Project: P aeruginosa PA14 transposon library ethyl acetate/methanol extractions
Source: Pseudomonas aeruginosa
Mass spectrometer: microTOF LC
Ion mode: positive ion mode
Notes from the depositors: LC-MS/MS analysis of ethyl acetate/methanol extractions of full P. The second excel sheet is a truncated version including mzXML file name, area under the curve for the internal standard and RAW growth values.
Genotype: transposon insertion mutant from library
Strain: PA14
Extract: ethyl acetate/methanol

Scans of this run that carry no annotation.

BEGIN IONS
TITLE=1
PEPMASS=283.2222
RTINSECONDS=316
142.054 20
146.055 16
147.066 13
175.059 54
179.072 14
186.055 100
188.070 87
201.079 27
202.090 32
214.088 16
226.105 15
233.078 17
242.286 18
268.299 17
END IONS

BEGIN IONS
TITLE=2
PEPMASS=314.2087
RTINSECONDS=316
146.058 16
153.023 7
159.066 15
175.059 73
176.061 12
186.056 8
188.071 18
189.081 11
201.067 7
221.106 8
227.091 14
245.105 33
312.201 19
314.211 100
END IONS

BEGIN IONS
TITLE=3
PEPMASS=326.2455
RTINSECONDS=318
159.068 16
160.074 8
172.076 38
173.082 11
183.060 3
184.074 13
185.084 8
186.089 6
198.092 13
199.097 5
200.103 3
228.132 3
324.234 40
326.248 100
END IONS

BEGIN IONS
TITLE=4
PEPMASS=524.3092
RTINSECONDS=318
98.973 20
153.126 19
158.999 17
171.135 20
203.019 17
211.129 70
227.095 23
245.032 22
245.104 19
263.117 14
305.122 22
357.188 67
381.260 100
443.330 25
END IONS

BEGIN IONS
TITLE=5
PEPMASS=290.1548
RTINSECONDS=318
146.060 5
147.068 5
175.061 55
177.065 5
188.070 6
189.074 6
202.087 4
203.068 4
221.101 4
227.103 5
245.104 7
263.120 6
287.178 4
288.194 100
END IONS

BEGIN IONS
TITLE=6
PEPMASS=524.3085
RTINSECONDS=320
116.985 14
143.013 14
153.128 41
169.048 19
171.141 20
185.015 16
211.131 70
221.035 22
221.111 17
287.120 19
357.186 100
381.259 65
382.263 14
444.343 24
END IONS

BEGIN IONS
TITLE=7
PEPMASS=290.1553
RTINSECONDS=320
147.069 4
159.066 3
174.061 4
175.062 28
176.067 3
187.058 6
188.067 10
202.083 4
288.195 100
END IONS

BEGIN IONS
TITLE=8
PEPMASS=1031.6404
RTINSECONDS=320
153.125 4
171.136 4
211.131 12
330.206 4
349.058 4
359.274 4
381.260 13
470.183 4
500.697 4
527.322 100
528.323 30
529.315 6
533.302 4
749.536 4
END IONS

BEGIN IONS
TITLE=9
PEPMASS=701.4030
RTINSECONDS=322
71.049 7
211.131 8
263.124 10
315.102 49
316.112 18
333.122 10
409.186 6
409.291 50
410.300 13
438.825 6
503.248 24
532.278 8
555.370 20
701.405 100
END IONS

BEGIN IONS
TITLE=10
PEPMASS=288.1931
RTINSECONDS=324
146.062 7
147.066 8
160.072 4
175.064 51
184.074 5
186.054 35
187.054 5
188.071 21
200.071 5
201.076 5
268.302 4
286.179 59
286.307 10
288.197 100
END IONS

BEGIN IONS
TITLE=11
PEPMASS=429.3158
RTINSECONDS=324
173.966 5
184.988 3
191.001 4
199.056 5
324.324 42
325.328 32
344.157 3
371.118 4
410.328 4
429.318 100
END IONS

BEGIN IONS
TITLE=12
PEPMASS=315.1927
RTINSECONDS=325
129.071 26
133.055 29
146.055 100
162.062 24
174.050 41
175.062 100
186.058 34
188.071 41
199.065 24
200.065 24
202.081 31
247.112 26
260.069 60
313.219 26
END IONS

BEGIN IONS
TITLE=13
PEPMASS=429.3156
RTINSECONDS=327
101.070 6
162.078 6
182.896 6
198.122 6
218.069 7
265.248 8
286.311 5
288.914 7
311.292 6
322.308 7
324.333 20
377.159 6
427.189 5
429.319 100
END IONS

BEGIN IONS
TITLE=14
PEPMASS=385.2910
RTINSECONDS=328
81.065 5
95.080 4
111.120 7
124.997 5
135.112 7
153.124 16
161.134 4
203.160 5
249.260 4
288.199 5
316.124 5
324.329 4
344.222 5
385.292 100
END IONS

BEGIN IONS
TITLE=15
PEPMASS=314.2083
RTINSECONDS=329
123.084 7
133.047 8
174.046 12
175.066 36
186.056 22
188.069 36
202.087 7
204.106 9
212.084 7
214.078 9
245.101 13
255.223 8
312.193 23
314.213 100
END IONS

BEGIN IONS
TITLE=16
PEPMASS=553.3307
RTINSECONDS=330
95.086 8
187.053 9
198.077 9
211.129 21
212.130 8
327.109 8
357.188 53
358.190 22
383.202 9
407.274 35
408.281 10
409.290 28
410.294 9
553.326 100
END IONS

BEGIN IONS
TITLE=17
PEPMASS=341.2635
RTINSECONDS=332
84.111 5
109.098 7
120.080 5
156.073 6
168.130 5
175.059 6
175.998 7
176.065 7
186.057 9
198.101 7
216.097 7
240.233 18
296.306 5
341.265 100
END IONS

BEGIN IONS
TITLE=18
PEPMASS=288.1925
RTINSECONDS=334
146.059 6
147.068 15
172.071 6
174.056 11
175.062 75
176.064 17
186.057 51
187.057 11
188.068 17
189.075 12
200.071 8
202.084 10
286.178 100
286.312 15
END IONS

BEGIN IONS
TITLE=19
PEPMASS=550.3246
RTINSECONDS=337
70.064 12
85.026 10
153.139 11
158.993 10
159.066 14
187.060 10
211.130 50
220.041 10
263.042 14
286.185 11
323.136 13
331.157 10
357.185 60
407.278 100
END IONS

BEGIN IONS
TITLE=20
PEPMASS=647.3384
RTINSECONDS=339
133.091 6
172.154 7
211.122 8
246.130 7
286.184 7
287.172 7
288.192 7
309.136 7
317.179 7
381.265 11
382.262 7
567.284 8
643.902 7
647.343 100
END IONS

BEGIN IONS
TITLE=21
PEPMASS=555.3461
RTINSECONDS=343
169.051 5
187.054 5
198.096 5
211.131 35
239.161 13
313.098 8
357.186 41
358.176 5
385.223 18
409.292 44
410.301 8
465.290 5
553.329 6
555.354 100
END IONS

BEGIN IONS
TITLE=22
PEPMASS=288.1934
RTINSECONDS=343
146.058 9
147.063 6
159.069 9
174.058 3
175.064 24
176.067 3
186.055 30
188.071 12
189.073 4
198.087 3
201.076 3
231.117 4
286.183 52
288.196 100
END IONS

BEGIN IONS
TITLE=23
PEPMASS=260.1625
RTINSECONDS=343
104.052 6
119.076 4
146.066 6
147.063 6
168.172 5
172.075 6
175.062 55
186.054 13
188.071 24
202.081 4
244.175 4
258.144 7
258.277 5
260.164 100
END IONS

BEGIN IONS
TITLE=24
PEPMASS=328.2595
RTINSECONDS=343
109.098 5
159.067 48
168.084 7
172.075 9
174.050 5
184.076 8
185.076 8
186.090 5
201.004 5
217.073 9
255.133 8
261.071 6
326.246 26
328.261 100
END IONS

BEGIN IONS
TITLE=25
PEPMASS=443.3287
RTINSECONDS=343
85.061 8
123.116 7
182.079 5
200.228 6
207.059 7
283.265 22
284.264 6
311.316 6
340.317 15
341.314 6
367.358 6
408.317 5
440.409 7
443.334 100
END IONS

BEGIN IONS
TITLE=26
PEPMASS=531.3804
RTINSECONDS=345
97.061 14
107.084 10
121.102 11
129.049 11
135.119 14
146.063 10
153.126 88
163.147 45
171.138 39
181.158 100
199.169 46
200.167 10
384.210 12
531.387 62
END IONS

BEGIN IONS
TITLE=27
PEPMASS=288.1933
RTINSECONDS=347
146.058 4
147.066 3
158.070 2
175.061 39
176.062 6
186.056 39
187.059 6
188.066 11
189.072 3
200.070 4
201.080 2
202.078 4
286.180 40
288.195 100
END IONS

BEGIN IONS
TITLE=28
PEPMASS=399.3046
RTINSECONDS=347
288.210 6
290.009 5
296.296 21
299.971 8
303.103 8
311.297 10
352.149 9
399.308 100
END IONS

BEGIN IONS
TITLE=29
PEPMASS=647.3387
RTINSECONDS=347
133.084 6
214.134 7
249.079 6
322.285 9
388.055 9
411.218 9
451.235 6
499.285 7
527.374 14
528.382 12
565.373 6
567.391 9
568.393 7
647.336 100
END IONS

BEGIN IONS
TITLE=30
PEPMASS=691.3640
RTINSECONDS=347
113.075 6
144.082 9
223.086 10
267.109 8
280.268 6
388.256 9
399.247 8
417.238 8
449.422 7
549.482 16
550.486 8
551.506 8
571.413 12
691.367 100
END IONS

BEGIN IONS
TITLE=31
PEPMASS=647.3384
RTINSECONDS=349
89.063 6
153.125 8
215.096 8
311.293 6
335.159 5
349.165 6
379.167 7
527.398 5
528.397 7
529.394 5
559.283 14
647.346 100
END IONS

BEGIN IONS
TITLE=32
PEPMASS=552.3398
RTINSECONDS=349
85.032 9
171.136 24
177.005 14
181.157 9
187.055 14
199.177 8
211.129 66
239.159 24
263.127 8
273.140 17
357.189 63
358.192 9
385.220 20
409.289 100
END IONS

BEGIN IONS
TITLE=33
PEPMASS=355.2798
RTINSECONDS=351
85.026 35
159.074 28
161.001 26
172.077 100
173.076 35
175.002 22
186.093 22
189.003 30
189.086 22
213.082 44
275.118 31
284.193 22
352.275 28
END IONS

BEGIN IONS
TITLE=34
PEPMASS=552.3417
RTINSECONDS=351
81.071 7
116.971 10
132.871 7
163.148 7
171.138 9
211.130 52
239.164 10
270.182 8
299.111 9
357.192 100
385.224 23
409.296 90
423.408 7
461.276 8
END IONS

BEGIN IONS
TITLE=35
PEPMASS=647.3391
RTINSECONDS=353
253.150 9
311.304 7
313.252 7
314.201 9
324.153 9
345.080 7
351.288 7
359.302 8
394.157 7
439.345 8
527.398 13
528.406 14
535.365 7
647.343 100
END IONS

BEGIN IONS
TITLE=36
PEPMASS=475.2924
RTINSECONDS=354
147.112 11
214.087 12
233.107 12
251.044 38
252.052 13
286.190 11
305.082 10
307.107 100
308.112 17
334.133 13
335.287 13
363.171 44
472.402 13
473.201 13
END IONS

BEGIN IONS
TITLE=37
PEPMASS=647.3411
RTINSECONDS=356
165.037 10
217.119 6
235.204 6
287.139 8
289.010 6
304.013 10
378.112 8
393.283 7
394.232 6
411.179 6
445.121 8
527.387 41
528.381 5
647.337 100
END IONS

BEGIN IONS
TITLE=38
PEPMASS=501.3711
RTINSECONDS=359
181.133 66
196.046 50
200.245 100
242.166 66
365.198 79
437.956 55
485.326 55
487.336 58
499.769 92
END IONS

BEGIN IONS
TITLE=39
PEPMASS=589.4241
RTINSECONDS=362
89.063 8
163.029 7
219.219 9
257.161 8
289.065 6
313.354 6
337.965 8
357.215 10
403.269 6
438.143 7
459.314 8
537.786 7
585.839 11
589.429 100
END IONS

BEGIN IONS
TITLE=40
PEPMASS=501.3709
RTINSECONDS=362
182.087 7
233.107 6
276.165 5
342.197 5
372.186 9
460.229 5
497.279 4
501.373 100
END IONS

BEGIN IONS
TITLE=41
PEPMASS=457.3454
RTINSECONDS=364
188.140 6
258.082 7
261.163 8
325.313 6
331.202 5
377.047 6
385.122 5
386.111 4
388.042 4
457.346 100
END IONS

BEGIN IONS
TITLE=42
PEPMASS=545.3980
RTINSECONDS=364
132.042 5
163.151 7
185.101 7
186.052 6
211.076 7
239.131 7
256.150 7
261.163 7
270.185 6
286.190 11
501.309 5
509.290 6
542.385 8
545.403 100
END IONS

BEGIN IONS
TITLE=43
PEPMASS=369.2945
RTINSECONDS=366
148.118 9
158.094 9
261.121 8
271.061 5
281.176 5
322.302 7
324.324 14
369.299 100
END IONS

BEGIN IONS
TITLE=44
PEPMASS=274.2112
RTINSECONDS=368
147.065 43
159.073 15
172.079 28
184.079 19
185.083 21
186.056 15
188.072 26
194.096 14
230.152 21
241.135 20
258.182 100
259.194 43
271.187 16
272.200 46
END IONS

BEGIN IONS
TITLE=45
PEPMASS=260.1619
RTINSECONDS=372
130.064 4
146.047 10
158.062 4
159.076 5
160.080 5
175.060 44
176.068 4
186.053 7
187.066 3
188.067 16
202.080 4
244.154 4
258.149 4
260.162 100
END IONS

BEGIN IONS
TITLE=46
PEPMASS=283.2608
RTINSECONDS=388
146.054 23
149.129 24
158.070 20
184.079 18
186.055 100
188.068 20
189.076 22
199.065 14
200.073 23
240.226 48
272.238 16
END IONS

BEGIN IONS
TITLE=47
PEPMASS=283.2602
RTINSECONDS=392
77.036 16
81.076 13
85.108 15
105.045 14
121.067 13
122.107 13
146.058 25
175.063 41
186.053 100
188.074 14
189.068 15
215.096 19
226.099 15
240.177 14
END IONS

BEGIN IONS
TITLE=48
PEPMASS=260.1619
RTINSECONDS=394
130.065 3
147.067 13
148.065 4
159.064 22
174.050 3
175.063 52
176.064 19
186.061 8
187.101 5
188.077 6
189.086 3
201.085 3
202.090 3
260.163 100
END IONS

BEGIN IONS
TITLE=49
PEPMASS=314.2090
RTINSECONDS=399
146.063 8
147.074 8
159.069 10
161.042 8
164.915 10
169.124 7
175.058 15
176.074 8
188.068 12
202.072 9
286.223 8
311.259 8
312.189 12
314.211 100
END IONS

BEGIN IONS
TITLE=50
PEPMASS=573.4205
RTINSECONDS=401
175.060 23
188.073 28
266.151 18
270.186 21
285.177 31
286.175 100
287.193 18
288.186 26
299.209 19
330.171 20
421.309 26
438.276 29
456.503 18
571.440 27
END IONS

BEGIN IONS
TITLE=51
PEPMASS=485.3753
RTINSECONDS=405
93.071 14
94.070 7
173.134 7
207.104 7
216.078 8
273.227 9
305.215 12
331.202 9
341.218 7
381.391 9
411.322 8
436.277 8
482.312 5
485.373 100
END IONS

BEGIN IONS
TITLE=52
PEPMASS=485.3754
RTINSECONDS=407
156.145 4
199.137 5
240.276 6
261.122 7
294.291 5
299.254 4
366.393 7
397.326 4
450.748 6
464.354 5
483.433 5
485.381 100
END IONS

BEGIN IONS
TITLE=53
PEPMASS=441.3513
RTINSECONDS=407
211.150 6
229.154 9
234.189 6
340.324 8
394.245 6
401.288 17
438.369 10
439.305 9
441.356 100
END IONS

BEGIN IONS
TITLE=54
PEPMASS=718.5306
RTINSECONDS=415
121.087 9
165.160 12
237.222 12
239.234 14
247.241 11
265.256 28
280.263 10
282.279 13
308.288 14
340.292 16
575.505 77
576.502 34
577.516 100
578.527 48
END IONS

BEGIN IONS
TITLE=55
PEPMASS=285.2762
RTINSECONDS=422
133.050 6
146.060 17
147.064 7
159.066 10
174.052 8
175.060 47
176.065 7
184.073 6
186.056 100
187.055 13
188.069 15
200.071 8
201.079 6
202.093 7
END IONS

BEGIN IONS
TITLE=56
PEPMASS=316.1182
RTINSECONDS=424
106.064 10
119.083 11
143.013 10
146.058 17
175.063 38
176.064 13
186.055 15
188.061 9
214.041 10
260.059 32
300.099 10
313.376 12
314.216 100
316.121 26
END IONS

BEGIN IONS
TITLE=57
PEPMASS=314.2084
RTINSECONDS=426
118.070 7
146.059 17
147.071 12
155.072 7
174.052 13
175.061 37
176.065 15
186.059 7
188.069 26
189.068 9
226.113 7
260.064 33
312.189 7
314.211 100
END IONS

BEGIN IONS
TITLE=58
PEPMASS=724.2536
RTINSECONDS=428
226.944 4
279.120 5
333.036 4
359.045 8
415.106 4
627.170 4
667.198 17
668.217 6
669.191 7
683.233 100
684.237 32
685.225 56
686.226 12
721.385 4
END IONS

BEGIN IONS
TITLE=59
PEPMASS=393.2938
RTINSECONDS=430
149.023 100
151.152 4
167.032 10
281.175 3
350.238 3
390.407 3
393.294 18
END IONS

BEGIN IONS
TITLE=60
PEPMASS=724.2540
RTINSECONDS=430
223.046 5
361.202 4
381.068 6
401.071 7
417.101 6
433.130 8
613.175 5
627.167 5
667.198 19
683.231 100
684.236 30
685.231 49
686.238 11
721.361 6
END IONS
